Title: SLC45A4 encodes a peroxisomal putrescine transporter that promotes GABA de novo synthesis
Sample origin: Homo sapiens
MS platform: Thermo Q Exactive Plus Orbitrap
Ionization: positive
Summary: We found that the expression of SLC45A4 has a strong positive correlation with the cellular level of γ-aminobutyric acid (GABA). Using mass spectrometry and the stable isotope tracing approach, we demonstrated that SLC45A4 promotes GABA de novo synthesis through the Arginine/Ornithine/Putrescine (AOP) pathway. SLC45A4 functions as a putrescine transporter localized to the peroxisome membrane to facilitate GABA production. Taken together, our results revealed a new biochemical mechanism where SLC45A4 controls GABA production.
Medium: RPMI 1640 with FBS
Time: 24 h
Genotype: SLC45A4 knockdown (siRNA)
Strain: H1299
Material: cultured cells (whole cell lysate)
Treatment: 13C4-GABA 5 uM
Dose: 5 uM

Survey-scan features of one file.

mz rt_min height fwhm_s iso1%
220.970 0.04 3.8e4 4 -
207.043 0.06 4.4e4 4 -
292.284 0.06 3.5e4 8 -
320.895 0.07 4.1e4 6 -
279.919 0.08 6.0e4 7 -
207.081 0.08 5.6e4 6 -
296.242 0.09 3.5e4 3 -
162.907 0.09 4.5e4 4 -
286.248 0.11 3.5e4 7 -
368.263 0.13 3.5e4 20 -
166.048 0.13 5.7e4 3 -
213.109 0.14 4.0e4 10 -
244.932 0.16 3.5e4 19 -
424.962 0.17 4.0e4 4 -
125.028 0.17 3.4e4 2 -
504.939 0.19 3.7e4 14 -
166.086 0.19 3.6e4 27 -
424.024 0.19 3.6e4 14 -
152.100 0.20 3.4e4 2 -
207.081 0.21 5.4e4 2 -
352.305 0.22 4.0e4 17 -
166.048 0.23 5.4e4 6 -
150.128 0.24 5.5e4 19 -
95.077 0.25 3.8e4 25 -
153.138 0.26 3.9e4 11 -
184.062 0.26 3.6e4 28 -
165.091 0.26 3.5e4 3 -
181.169 0.27 3.9e4 22 -
397.966 0.27 3.7e4 26 -
208.180 0.28 4.2e4 18 -
562.981 0.28 3.9e4 22 -
99.092 0.30 5.7e4 67 -
128.118 0.30 4.6e4 33 -
537.982 0.30 3.6e4 4 -
296.206 0.30 3.6e4 6 -
242.046 0.31 3.5e4 3 -
167.154 0.31 1.1e5 25 -
112.112 0.31 3.9e4 59 -
142.122 0.32 1.1e5 36 -
170.129 0.34 4.2e4 30 -
305.948 0.34 3.6e4 8 -
218.108 0.34 3.4e4 13 -
116.071 0.35 3.8e4 14 -
141.138 0.35 3.8e4 13 -
102.055 0.35 3.4e4 6 -
168.138 0.36 9.6e4 38 -
156.150 0.36 4.3e4 16 -
273.189 0.37 3.7e4 12 -
315.177 0.37 3.7e4 21 -
265.051 0.37 3.5e4 9 -
201.002 0.38 4.0e4 3 -
144.032 0.39 3.8e4 15 -
159.149 0.39 3.7e4 17 -
243.053 0.39 3.5e4 4 -
258.169 0.39 3.4e4 5 -
169.133 0.40 4.2e4 44 -
342.238 0.40 3.4e4 4 -
295.158 0.40 3.9e4 12 -
113.071 0.41 3.5e4 11 -
208.154 0.42 3.9e4 35 -
166.122 0.42 3.5e4 5 -
306.263 0.44 3.7e4 25 -
201.002 0.44 4.0e4 3 -
367.237 0.46 3.9e4 26 -
78.956 0.46 3.5e4 30 -
140.107 0.47 4.1e4 36 -
393.297 0.47 4.1e4 9 -
284.972 0.48 4.0e4 56 -
150.112 0.48 3.6e4 26 -
162.969 0.48 3.4e4 5 -
305.948 0.48 3.8e4 12 -
397.966 0.50 3.8e4 18 -
186.112 0.50 3.6e4 25 -
199.169 0.51 3.7e4 52 -
101.108 0.51 1.1e5 52 -
306.263 0.51 3.5e4 27 -
352.305 0.51 3.4e4 3 -
80.050 0.52 3.4e4 8 -
156.149 0.52 3.4e4 8 -
183.149 0.53 9.1e4 35 -
144.032 0.53 4.3e4 20 -
180.138 0.53 3.5e4 5 -
184.180 0.56 8.5e4 32 -
172.097 0.56 4.4e4 70 -
213.109 0.56 3.9e4 51 -
138.091 0.56 3.9e4 37 -
283.026 0.57 3.7e4 50 -
207.081 0.58 5.2e4 24 -
155.118 0.59 8.2e4 66 -
166.048 0.59 5.8e4 13 -
288.030 0.61 3.7e4 3 -
286.948 0.64 5.3e4 40 -
257.135 0.64 3.9e4 16 -
388.211 0.64 3.4e4 6 -
125.107 0.64 9.1e4 57 -
166.048 0.65 5.3e4 4 -
424.962 0.65 3.7e4 11 -
274.273 0.66 3.5e4 3 -
537.982 0.67 3.8e4 7 -
257.099 0.67 3.5e4 15 -
